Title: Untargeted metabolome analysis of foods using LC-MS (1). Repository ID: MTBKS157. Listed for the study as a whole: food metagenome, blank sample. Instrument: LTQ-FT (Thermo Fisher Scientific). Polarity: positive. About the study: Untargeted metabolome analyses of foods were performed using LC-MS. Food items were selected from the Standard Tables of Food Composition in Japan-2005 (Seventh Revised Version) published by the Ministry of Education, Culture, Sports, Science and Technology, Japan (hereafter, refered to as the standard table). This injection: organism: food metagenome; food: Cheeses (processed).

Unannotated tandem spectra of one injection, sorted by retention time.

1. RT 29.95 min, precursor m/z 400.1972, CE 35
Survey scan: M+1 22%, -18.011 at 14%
(235.2188 13) | (263.2072 4) | (364.3272 9) | (382.2133 100).

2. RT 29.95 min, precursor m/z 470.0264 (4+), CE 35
(412.7038 9) | (426.2149 1) | (430.5447 6) | (432.9489 1) | (437.5262 32) | (438.8861 1) | (506.8671 2) | (550.0533 55) | (576.9408 1) | (583.0922 100) | (587.7105 1).

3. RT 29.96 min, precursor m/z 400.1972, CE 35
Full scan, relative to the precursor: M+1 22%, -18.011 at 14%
(133.0093 6) | (171.0623 4) | (215.0634 3) | (225.1061 47) | (232.0711 31) | (235.1726 2) | (236.2221 3) | (241.7345 7) | (263.1895 1) | (264.2258 2) | (270.0454 100) | (289.0533 9) | (363.1424 1) | (365.1339 3) | (380.2788 14) | (383.2860 32) | (384.2587 29) | (385.2879 83).

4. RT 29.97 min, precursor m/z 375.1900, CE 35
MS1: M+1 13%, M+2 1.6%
(132.0375 3) | (226.0533 2) | (244.0521 4) | (311.2441 1) | (322.0385 1) | (339.1076 8) | (340.1106 12) | (357.1086 100) | (358.1688 3).

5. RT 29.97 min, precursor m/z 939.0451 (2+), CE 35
(585.3350 22) | (815.4456 18) | (824.3939 43) | (857.6801 24) | (864.9303 29) | (865.6198 15) | (873.8989 100) | (921.5369 21) | (922.2877 16) | (930.4126 37) | (1020.5517 20) | (1292.8230 47) | (1293.8696 30) | (1358.9133 17) | (1495.8485 29) | (1496.8512 20) | (1623.9545 21) | (1624.9320 17).

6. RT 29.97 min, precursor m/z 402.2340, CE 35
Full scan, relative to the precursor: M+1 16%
(132.9284 5) | (170.9378 5) | (215.0644 4) | (225.0549 52) | (232.1719 33) | (235.1182 2) | (236.0714 4) | (270.0429 100) | (289.1349 9) | (357.1158 1) | (365.3983 2) | (366.3790 1) | (380.2782 7) | (383.2477 46) | (384.2220 29) | (385.2341 81) | (389.8437 1) | (390.9753 3).

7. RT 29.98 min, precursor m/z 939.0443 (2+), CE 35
(364.3634 17) | (585.4590 16) | (815.3818 19) | (824.2428 45) | (857.7247 23) | (864.8624 45) | (873.8037 100) | (921.4981 30) | (922.2186 15) | (930.2668 17) | (994.6387 14) | (1020.6126 20) | (1292.8090 67) | (1293.8693 22) | (1358.7762 23) | (1495.8754 39) | (1496.9139 14) | (1623.9553 27).

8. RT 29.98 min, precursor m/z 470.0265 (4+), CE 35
(412.7672 9) | (426.1128 1) | (430.4785 6) | (437.5666 31) | (438.8594 1) | (506.9018 1) | (544.6213 1) | (550.0712 59) | (577.0469 1) | (582.4630 1) | (583.0860 100) | (584.1324 2).

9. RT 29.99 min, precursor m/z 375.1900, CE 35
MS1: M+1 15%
(132.0951 2) | (226.0277 2) | (244.1328 3) | (294.2661 1) | (311.1219 1) | (317.2123 1) | (321.9544 2) | (339.1372 9) | (340.0592 12) | (357.1287 100) | (358.1922 2).

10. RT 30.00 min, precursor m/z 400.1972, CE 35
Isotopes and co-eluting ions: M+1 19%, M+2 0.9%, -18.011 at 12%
(133.0273 3) | (171.0661 5) | (215.1353 2) | (225.1751 46) | (232.0782 28) | (236.1793 3) | (270.0463 100) | (289.1594 7) | (357.0280 1) | (365.3557 2) | (380.3131 6) | (383.2428 28) | (384.2208 29) | (385.2273 79) | (389.8402 1) | (390.9398 3).

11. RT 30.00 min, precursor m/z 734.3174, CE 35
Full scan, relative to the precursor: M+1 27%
(245.1600 2) | (260.2450 3) | (346.1573 6) | (358.1861 7) | (412.3285 3) | (441.1804 3) | (457.1103 14) | (475.2857 13) | (504.2623 7) | (534.3178 4) | (542.1384 2) | (552.2281 16) | (560.3902 9) | (570.2059 65) | (588.2535 100) | (698.3224 5) | (716.2965 12) | (717.2087 2).

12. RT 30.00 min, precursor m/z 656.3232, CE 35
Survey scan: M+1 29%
(227.0594 2) | (324.3065 2) | (340.2663 4) | (393.2313 3) | (411.2324 11) | (454.2586 1) | (455.2447 3) | (472.3046 21) | (496.3492 6) | (506.4145 13) | (524.3636 100) | (569.4234 6) | (621.4231 2) | (638.5123 7) | (639.4730 19).
